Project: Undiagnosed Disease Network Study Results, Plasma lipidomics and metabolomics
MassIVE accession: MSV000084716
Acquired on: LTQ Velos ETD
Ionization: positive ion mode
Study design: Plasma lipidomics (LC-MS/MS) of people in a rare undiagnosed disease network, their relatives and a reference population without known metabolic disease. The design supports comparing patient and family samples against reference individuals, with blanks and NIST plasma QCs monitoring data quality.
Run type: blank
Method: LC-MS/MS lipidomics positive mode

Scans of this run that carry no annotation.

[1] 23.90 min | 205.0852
104.0704 = 44
105.0735 = 23
108.0812 = 16
155.1576 = 16
159.7976 = 16
205.0855 = 100

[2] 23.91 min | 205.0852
104.0738 = 20
105.0488 = 27
134.0970 = 5
144.9720 = 14
148.9759 = 100
163.9533 = 27
173.1823 = 3
187.2113 = 3
187.9132 = 2

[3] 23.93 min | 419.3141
71.0454 = 10
85.0224 = 23
127.0619 = 71
148.9305 = 46
273.2299 = 2
274.9759 = 100
293.0789 = 32

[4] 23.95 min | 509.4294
123.0606 = 2
154.1270 = 32
248.1227 = 2
356.1637 = 100
357.1844 = 8
449.2745 = 9
478.3010 = 31
479.3950 = 7
491.3900 = 8

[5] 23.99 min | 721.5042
213.1520 = 69
248.2461 = 73
249.9237 = 90
279.2996 = 90
452.9282 = 89
454.2264 = 80
459.0404 = 88
478.2764 = 100
488.9158 = 70

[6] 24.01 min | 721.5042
397.2147 = 54
469.2509 = 16
503.3791 = 12
518.2573 = 12
565.3438 = 12
578.3956 = 24
579.3214 = 25
580.3583 = 31
594.3102 = 75
595.3205 = 27
625.8470 = 12
635.8337 = 23
636.6316 = 56
643.5995 = 13
661.3254 = 73
662.9110 = 17
663.5583 = 29
674.6813 = 11
685.4496 = 51
702.5291 = 41
703.5005 = 100
704.2620 = 38

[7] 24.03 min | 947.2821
759.7343 = 10
852.4518 = 20
856.6829 = 9
857.8153 = 13
861.1841 = 12
862.2634 = 20
862.8984 = 25
865.3894 = 9
884.5148 = 12
886.6423 = 32
887.6027 = 29
888.6633 = 39
889.6473 = 49
897.5773 = 46
908.6046 = 9
910.8900 = 21
911.6959 = 60
912.6509 = 9
917.6515 = 12
928.6832 = 100
929.6233 = 63
930.6229 = 65

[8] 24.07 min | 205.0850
104.0701 = 75
105.0737 = 23
120.0155 = 22
129.9492 = 19
146.8682 = 18
163.9704 = 24
171.0508 = 20
179.9405 = 17
182.0088 = 23
183.0637 = 19
189.0164 = 18
205.0861 = 100

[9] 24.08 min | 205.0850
104.0905 = 30
107.0737 = 5
118.1045 = 4
121.1247 = 3
144.0774 = 4
145.1156 = 7
148.9608 = 100
161.1184 = 7
164.0329 = 28
165.1331 = 8

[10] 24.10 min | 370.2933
81.1161 = 12
95.0747 = 10
123.0298 = 100
124.0565 = 6
146.9949 = 8
154.1340 = 34
161.0887 = 12
178.2267 = 4
199.1374 = 24
203.2596 = 5
204.2073 = 7
216.2313 = 5
217.2780 = 7
229.2590 = 5
243.2048 = 10
244.2945 = 6
273.3174 = 5
285.9950 = 12
310.3508 = 6
311.3510 = 12
352.3446 = 17
353.2737 = 5

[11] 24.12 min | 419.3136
71.0993 = 9
85.0548 = 19
127.0220 = 70
148.9373 = 36
275.0189 = 100
293.0870 = 32
401.2253 = 3

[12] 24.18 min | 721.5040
228.0833 = 34
309.1913 = 20
397.2794 = 19
442.2876 = 20
579.4783 = 50
580.3716 = 55
581.4158 = 43
594.3351 = 75
595.3689 = 34
602.9202 = 16
636.3268 = 100
661.2302 = 70
663.1516 = 37
663.8463 = 38
683.1937 = 16
685.5536 = 73
688.5765 = 22
690.9006 = 18
694.5637 = 22
702.4368 = 36
703.3154 = 82
704.4982 = 41

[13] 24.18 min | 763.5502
97.1191 = 3
99.1352 = 3
117.9813 = 3
171.0198 = 4
184.0726 = 4
272.7121 = 4
339.0179 = 5
360.9831 = 4
371.2199 = 3
405.4863 = 3
439.2897 = 4
479.4333 = 4
493.2261 = 4
509.2307 = 7
510.2247 = 16
511.2248 = 8
718.7692 = 3
745.5350 = 100

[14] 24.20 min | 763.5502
340.0919 = 4
379.2314 = 4
509.2932 = 3
511.1896 = 5
552.3033 = 5
579.4671 = 3
647.4126 = 4
648.2784 = 2
678.2723 = 3
685.9300 = 2
700.2841 = 3
702.9792 = 7
703.6411 = 7
705.2994 = 11
705.9389 = 8
721.5471 = 3
727.4499 = 4
733.4963 = 5
745.4381 = 100
746.4181 = 17
747.5043 = 30
748.3129 = 2

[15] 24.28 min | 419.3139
85.0653 = 26
127.0114 = 66
148.9728 = 40
273.7849 = 3
275.0687 = 100
293.1105 = 34
401.3204 = 3

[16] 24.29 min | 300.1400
123.0996 = 10
188.1384 = 15
201.1553 = 5
214.1798 = 4
242.1629 = 21
244.1053 = 7
245.2034 = 25
247.1640 = 22
254.1063 = 4
256.8796 = 8
259.0524 = 32
283.2968 = 100

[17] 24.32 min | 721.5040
94.9490 = 12
110.8530 = 11
172.8310 = 11
233.7453 = 11
239.2223 = 13
395.2697 = 11
412.8757 = 12
430.1938 = 12
454.2210 = 37
455.8285 = 10
468.1324 = 10
580.3539 = 23
593.3843 = 12
594.3787 = 63
595.3834 = 22
642.0427 = 11
667.4653 = 20
699.0590 = 11
721.5056 = 100

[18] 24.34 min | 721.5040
284.1705 = 9
327.1005 = 6
397.2858 = 6
434.3185 = 10
453.2661 = 6
454.1608 = 13
579.3131 = 16
580.3560 = 53
581.2917 = 32
593.3283 = 20
594.3013 = 100
595.3923 = 47
625.5318 = 6
636.3041 = 21
636.9787 = 9
658.6850 = 5
663.3654 = 14
676.7662 = 7
685.3421 = 16
702.8762 = 8
703.5483 = 24
704.4488 = 21

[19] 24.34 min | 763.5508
100.8791 = 3
147.1408 = 4
184.0740 = 5
211.8740 = 4
221.9108 = 4
223.1609 = 4
250.2618 = 3
270.7358 = 4
317.3075 = 3
330.0475 = 3
455.3002 = 4
509.2204 = 6
510.2253 = 12
511.2222 = 7
674.6229 = 4
678.0583 = 4
745.5359 = 100
747.4931 = 8

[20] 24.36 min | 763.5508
475.2824 = 5
509.2863 = 3
510.1785 = 4
511.3219 = 4
517.0939 = 4
566.4566 = 4
618.5131 = 4
644.8415 = 3
647.9261 = 5
673.5495 = 6
678.0005 = 8
678.6387 = 5
701.6604 = 3
703.7681 = 4
704.7999 = 5
705.7057 = 13
707.3469 = 4
727.5844 = 4
745.4216 = 100
746.4467 = 28
747.5607 = 38
754.6810 = 3

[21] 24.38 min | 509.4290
123.1397 = 2
154.0259 = 34
356.1860 = 100
357.2928 = 7
426.8229 = 2
449.3452 = 7
478.3604 = 33
490.6930 = 4
491.4124 = 6
492.2664 = 4

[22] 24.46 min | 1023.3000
745.3357 = 29
820.4797 = 13
827.5281 = 13
833.4828 = 14
849.3573 = 22
890.4658 = 15
891.5242 = 20
905.5374 = 14
906.9835 = 17
907.6237 = 14
920.6205 = 10
927.4734 = 21
938.3626 = 73
963.6623 = 100
965.2532 = 72
977.7507 = 29
979.5012 = 23
987.5068 = 80
994.6994 = 44
995.6761 = 23
1005.0784 = 58
1005.9135 = 40

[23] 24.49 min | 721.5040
93.8701 = 9
104.0939 = 11
110.1207 = 9
122.9460 = 11
133.9237 = 8
179.9382 = 10
271.7093 = 11
414.9014 = 10
453.2155 = 25
454.2206 = 30
468.2385 = 26
575.3649 = 10
580.3638 = 39
581.3613 = 23
592.4261 = 9
594.3775 = 100
595.3817 = 27
643.5029 = 13
667.4894 = 18

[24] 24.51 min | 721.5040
397.2554 = 4
453.2676 = 4
454.3076 = 10
468.2072 = 5
579.3822 = 7
580.3205 = 54
581.4574 = 14
593.3231 = 28
594.4429 = 100
595.3565 = 37
601.6967 = 4
603.6301 = 4
618.4640 = 4
636.5504 = 16
661.5208 = 9
663.2181 = 13
675.5490 = 8
677.5248 = 4
685.3853 = 13
702.6606 = 10
703.6533 = 23
704.5936 = 14

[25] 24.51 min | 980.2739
147.0652 = 36
149.0446 = 53
207.0319 = 29
209.0119 = 8
221.0839 = 80
225.0426 = 33
239.0939 = 17
266.9975 = 20
281.0506 = 100
285.0082 = 23
295.1017 = 5
299.0606 = 41
326.9651 = 14
341.0171 = 81
344.9758 = 8
355.0688 = 56
359.0265 = 30
400.9842 = 18
415.0348 = 30
429.0888 = 10
439.4092 = 5
475.0054 = 6

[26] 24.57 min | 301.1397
96.9798 = 4
116.0817 = 10
129.0082 = 10
168.0320 = 5
171.0336 = 7
175.1118 = 10
222.8483 = 6
229.2372 = 12
240.2692 = 100
240.9581 = 10
242.2429 = 6
245.1188 = 22
247.2951 = 32
254.0909 = 4
269.1821 = 10
283.1804 = 64
284.2142 = 22

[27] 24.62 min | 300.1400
58.0826 = 16
80.9282 = 36
107.9497 = 33
139.1496 = 24
150.8491 = 26
208.1097 = 33
214.8637 = 29
224.1259 = 16
224.9639 = 20
242.0643 = 70
245.0676 = 17
253.3001 = 61
258.0947 = 27
258.8621 = 22
264.2849 = 47
268.2545 = 19
271.3224 = 25
282.2197 = 100
283.2244 = 90

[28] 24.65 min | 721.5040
151.8579 = 9
291.0606 = 10
328.0808 = 12
361.2708 = 11
453.2211 = 12
454.2221 = 33
455.2272 = 12
468.2364 = 14
580.3566 = 23
581.3635 = 13
594.3777 = 54
595.3837 = 17
667.4898 = 14
721.5067 = 100

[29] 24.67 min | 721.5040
397.2596 = 11
454.2227 = 20
467.2217 = 6
468.3073 = 5
497.8315 = 6
579.2405 = 17
580.3657 = 65
581.3353 = 17
593.4125 = 20
594.3342 = 100
595.3412 = 18
604.8951 = 5
636.3316 = 18
637.1131 = 6
658.6960 = 5
661.5185 = 30
663.0849 = 31
676.2294 = 10
685.5684 = 11
702.6296 = 15
703.5371 = 18
704.5662 = 22

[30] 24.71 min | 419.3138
85.0557 = 27
127.0427 = 61
149.0150 = 41
275.0281 = 100
293.1401 = 38
401.3266 = 4

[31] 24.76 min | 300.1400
100.1117 = 15
111.0761 = 12
123.1338 = 12
153.0947 = 39
158.9985 = 34
175.1187 = 18
177.0729 = 16
215.9917 = 45
221.0244 = 47
227.1242 = 14
239.2039 = 37
241.0947 = 52
242.1320 = 100
243.0778 = 55
258.7960 = 19
267.2433 = 17
272.1600 = 17
283.2438 = 64

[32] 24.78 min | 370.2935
98.0619 = 12
121.1208 = 8
123.0079 = 100
135.0532 = 7
147.1127 = 16
154.1135 = 47
161.1144 = 9
175.1224 = 8
176.1523 = 7
190.1765 = 8
199.0708 = 31
204.1544 = 8
243.2122 = 18
247.1068 = 7
257.1167 = 8
260.2069 = 7
273.2133 = 9
274.2711 = 7
310.1513 = 10
339.2154 = 12
352.1286 = 11
353.1935 = 7

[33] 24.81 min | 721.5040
132.8637 = 38
135.0551 = 36
262.1144 = 45
269.1325 = 31
305.8123 = 42
411.7474 = 36
442.9007 = 34
491.8925 = 35
594.3716 = 100

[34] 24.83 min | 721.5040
381.2532 = 20
397.2065 = 9
453.1583 = 13
454.1421 = 24
455.2191 = 14
483.4217 = 10
545.4148 = 9
580.3519 = 77
581.3956 = 29
593.3867 = 27
594.2982 = 100
595.3289 = 55
636.3741 = 30
636.9866 = 11
661.5629 = 22
662.3902 = 13
663.3426 = 32
685.5034 = 29
686.2248 = 15
702.5325 = 37
703.5811 = 52
704.4602 = 39

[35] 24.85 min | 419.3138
85.0289 = 26
126.9736 = 77
148.8862 = 47
166.9081 = 3
275.0136 = 100
293.0898 = 44
361.0729 = 2
383.0723 = 3
401.2531 = 3

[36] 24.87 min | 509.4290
123.1433 = 5
154.0537 = 36
248.1320 = 3
356.2126 = 100
357.2041 = 11
449.1568 = 6
451.2560 = 3
473.3137 = 3
478.3770 = 28
479.4546 = 4
490.7347 = 4
491.5269 = 8
492.2048 = 2

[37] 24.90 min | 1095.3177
868.1183 = 15
951.6914 = 13
957.6286 = 17
976.6332 = 7
980.4869 = 18
1011.2446 = 20
1011.8621 = 10
1022.3298 = 8
1022.9432 = 10
1034.1200 = 13
1036.9282 = 22
1037.9248 = 11
1038.6633 = 20
1042.8400 = 10
1053.0028 = 11
1056.9753 = 10
1060.7999 = 11
1067.2065 = 16
1075.7990 = 10
1077.5311 = 56
1078.6960 = 100
1079.9149 = 26

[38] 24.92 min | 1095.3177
98.9813 = 83
140.8259 = 84
248.0454 = 78
251.8347 = 67
293.6835 = 79
296.8570 = 73
431.0880 = 94
452.4823 = 82
495.2330 = 75
604.9912 = 76
754.7481 = 80
1077.6989 = 100

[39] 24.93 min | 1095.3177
492.1269 = 5
866.6830 = 4
892.4825 = 4
952.3085 = 11
957.8012 = 4
963.5813 = 7
977.3171 = 12
978.7635 = 6
981.0261 = 6
981.8734 = 5
1005.3641 = 4
1010.6050 = 17
1031.8746 = 9
1035.3636 = 7
1036.4423 = 12
1037.5178 = 25
1058.6321 = 11
1059.6619 = 12
1065.5966 = 4
1074.8102 = 10
1077.4966 = 100
1078.5233 = 12

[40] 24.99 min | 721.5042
397.4379 = 18
412.3949 = 9
442.3996 = 10
454.4174 = 27
455.4504 = 10
469.4075 = 8
525.2565 = 9
537.1536 = 10
580.2724 = 14
584.8090 = 11
594.4267 = 26
595.3942 = 48
633.9562 = 11
636.3701 = 36
660.6558 = 9
661.5349 = 32
663.5982 = 21
665.6412 = 19
685.6578 = 21
702.6706 = 63
703.6198 = 100
704.6254 = 15

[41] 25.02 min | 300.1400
80.9607 = 23
112.0777 = 28
114.0190 = 16
174.0142 = 26
185.0581 = 16
214.9442 = 22
216.0601 = 23
245.1032 = 20
253.9276 = 20
257.0371 = 51
263.8651 = 22
265.1667 = 22
272.1144 = 20
282.3475 = 100

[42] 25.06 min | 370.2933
81.0800 = 9
98.0742 = 11
109.0457 = 8
122.9817 = 100
135.0609 = 14
154.1186 = 42
162.1239 = 11
179.1174 = 7
189.2326 = 10
199.0970 = 23
217.1441 = 18
233.2213 = 10
243.1789 = 8
244.2575 = 11
254.9206 = 8
257.2061 = 7
258.2824 = 10
259.2039 = 11
274.1439 = 7
288.2530 = 7
309.3633 = 8
339.3420 = 7

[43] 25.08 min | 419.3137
71.0615 = 13
85.0036 = 32
126.9877 = 80
148.9159 = 51
274.9745 = 100
293.1866 = 37

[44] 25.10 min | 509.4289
154.0595 = 23
155.0835 = 2
356.1991 = 100
357.1956 = 6
424.8451 = 3
449.3311 = 6
478.3922 = 21
479.4212 = 2
491.3911 = 8

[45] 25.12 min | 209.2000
69.0675 = 3
100.0359 = 15
139.0642 = 30
149.0036 = 100
152.0919 = 7
153.1212 = 9
166.9491 = 56
167.9659 = 4
191.0858 = 64

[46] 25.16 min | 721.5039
124.9512 = 3
216.7608 = 4
218.7945 = 4
226.0641 = 4
279.2336 = 4
319.8524 = 4
325.1214 = 4
347.2916 = 6
358.0050 = 4
370.0006 = 5
397.2734 = 100
437.1252 = 4
454.1985 = 3
583.3581 = 4
594.3754 = 5
697.9455 = 4

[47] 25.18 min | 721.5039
308.3458 = 3
347.3275 = 4
397.2717 = 100
580.4417 = 2
581.4645 = 2
594.5460 = 13
595.3143 = 10
616.9278 = 2
636.2499 = 9
637.1750 = 2
639.5479 = 2
661.6416 = 6
663.3871 = 3
702.7493 = 9
703.6985 = 18
704.5580 = 7

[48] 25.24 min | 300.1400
152.0350 = 11
174.2255 = 14
195.1017 = 37
196.2432 = 27
199.0457 = 9
217.1892 = 34
226.2169 = 11
240.1409 = 59
241.2590 = 21
242.0571 = 27
243.2336 = 19
257.8652 = 55
265.2247 = 11
266.2312 = 29
282.2348 = 100
283.2896 = 24

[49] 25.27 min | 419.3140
85.0701 = 26
127.0107 = 69
148.9396 = 40
273.7308 = 3
275.0825 = 100
293.2381 = 31
401.2690 = 2

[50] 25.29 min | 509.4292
154.0639 = 15
356.2407 = 49
357.3016 = 3
423.6760 = 1
439.5383 = 1
449.2784 = 2
451.3629 = 1
467.0622 = 1
478.4326 = 15
479.3909 = 4
491.2631 = 6
509.4319 = 100

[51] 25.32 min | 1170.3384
488.9413 = 12
613.2220 = 11
667.2748 = 30
823.5436 = 16
887.7328 = 10
918.3229 = 31
949.6090 = 6
988.8968 = 9
990.7299 = 6
1005.8779 = 7
1080.8870 = 7
1086.4137 = 42
1095.7406 = 8
1097.7233 = 6
1111.5876 = 43
1112.8756 = 47
1127.8866 = 6
1133.3632 = 15
1140.5991 = 6
1152.7285 = 36
1153.8087 = 100
1162.6522 = 7

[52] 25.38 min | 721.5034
123.0294 = 12
131.8450 = 11
142.8474 = 9
199.1628 = 12
270.3406 = 11
276.1349 = 11
326.2233 = 9
327.7116 = 12
374.3510 = 12
397.2737 = 100
461.4243 = 11
484.3791 = 15
535.2814 = 12
594.3810 = 16
616.9338 = 11
653.5739 = 12
687.6652 = 11

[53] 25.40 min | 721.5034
254.9190 = 7
396.3328 = 7
397.2111 = 100
435.3555 = 7
518.6898 = 7
533.6277 = 9
563.3045 = 7
591.5912 = 8
593.2850 = 13
594.3583 = 12
595.3308 = 45
636.3447 = 27
637.0404 = 10
661.4717 = 22
662.9313 = 13
663.5956 = 17
676.4276 = 7
685.0435 = 8
685.7191 = 12
702.6109 = 18
703.6575 = 53
704.5847 = 33

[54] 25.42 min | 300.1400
70.9394 = 19
148.0992 = 25
199.0489 = 39
240.2991 = 100
241.1707 = 31
242.0576 = 17
255.3007 = 13
258.1732 = 77
259.8613 = 15
273.1964 = 32
282.6906 = 18

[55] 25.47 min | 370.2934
80.9846 = 18
98.0539 = 17
123.0830 = 100
147.0389 = 9
154.0975 = 58
161.1732 = 14
189.2286 = 9
199.1343 = 20
205.1781 = 10
230.1108 = 12
233.2720 = 9
243.1863 = 12
247.2731 = 11
255.1390 = 9
257.1962 = 19
258.2465 = 15
260.2662 = 16
288.3189 = 12
310.1055 = 9
313.2858 = 14
339.1741 = 11
352.0986 = 17

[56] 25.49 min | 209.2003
83.0947 = 3
100.0909 = 12
139.0740 = 29
148.9638 = 100
152.1414 = 3
153.0832 = 9
167.0151 = 45
182.2134 = 30
190.9689 = 65
191.8686 = 3

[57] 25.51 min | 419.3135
85.0341 = 27
127.0027 = 72
148.9387 = 45
166.9969 = 2
275.0701 = 100
293.1048 = 35
360.9583 = 3
401.3418 = 4

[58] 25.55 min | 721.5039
125.0302 = 24
131.0679 = 21
135.0127 = 20
160.1409 = 23
200.1215 = 25
243.8408 = 22
263.7887 = 22
308.1750 = 27
392.3361 = 21
397.2722 = 100
409.4403 = 23
594.3762 = 33
595.3420 = 40

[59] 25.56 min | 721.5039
397.2906 = 19
454.3909 = 4
578.7823 = 4
579.5317 = 3
580.3619 = 3
588.3666 = 3
593.5251 = 2
594.5554 = 4
595.3980 = 9
604.6780 = 4
636.3303 = 14
637.1740 = 4
639.2971 = 3
643.5914 = 2
661.4236 = 5
663.4877 = 5
685.3198 = 6
694.7180 = 2
702.6314 = 6
703.7438 = 13
704.7083 = 5
721.5029 = 100

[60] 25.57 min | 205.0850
95.1183 = 17
104.0703 = 49
105.0735 = 39
105.1265 = 18
142.0606 = 16
145.0082 = 23
205.0858 = 100
